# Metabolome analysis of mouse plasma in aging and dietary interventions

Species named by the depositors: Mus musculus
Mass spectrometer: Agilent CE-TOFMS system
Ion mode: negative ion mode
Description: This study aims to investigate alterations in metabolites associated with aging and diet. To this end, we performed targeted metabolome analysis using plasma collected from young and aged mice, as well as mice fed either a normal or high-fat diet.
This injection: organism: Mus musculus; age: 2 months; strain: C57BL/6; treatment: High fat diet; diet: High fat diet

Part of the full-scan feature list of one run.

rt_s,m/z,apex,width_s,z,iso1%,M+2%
1585,118.236,2.1e3,10,-,-,-
1585,121.823,1.6e3,3,-,-,-
1586,120.574,3.8e3,5,-,-,-
1586,124.034,1.7e3,5,-,-,-
1586,58.740,4.4e3,5,-,-,-
1587,61.244,2.3e3,7,-,-,-
1588,120.274,5.6e3,9,-,-,-
1588,120.363,5.1e3,7,-,-,-
1588,60.799,2.8e3,5,-,-,-
1588,61.162,2.5e3,6,-,-,-
1588,137.047,1.7e3,25,-,-,-
1588,106.025,1.9e3,12,-,-,-
1589,60.863,2.8e3,5,-,-,-
1590,60.563,3.9e3,6,-,-,-
1590,92.313,2.8e3,7,-,-,-
1590,118.768,1.8e3,9,-,-,-
1592,120.804,3.1e3,7,-,-,-
1592,61.518,1.7e3,4,-,-,-
1592,123.989,1.7e3,7,-,-,-
1593,119.988,6.6e3,8,-,-,-
1593,60.360,4.9e3,7,-,-,-
1594,121.675,1.6e3,8,-,-,-
1594,61.728,1.5e3,3,-,-,-
1594,124.035,1.7e3,5,-,-,-
1595,61.190,2.5e3,5,-,-,-
1596,60.215,6.2e3,5,-,-,-
1596,61.254,2.3e3,5,-,-,-
1596,118.311,2.0e3,7,-,-,-
1596,119.937,7.2e3,7,-,-,-
1596,120.772,2.9e3,7,-,-,-
1597,118.197,2.2e3,5,-,-,-
1597,118.362,2.2e3,5,-,-,-
1597,61.399,1.9e3,5,-,-,-
1598,60.166,7.0e3,31,-,-,-
1598,120.581,3.9e3,5,-,-,-
1599,60.913,2.5e3,4,-,-,-
1599,75.980,2.1e3,25,-,-,-
1599,106.021,1.8e3,13,-,-,-
1599,61.545,1.6e3,7,-,-,-
1600,92.162,7.6e3,8,-,-,-
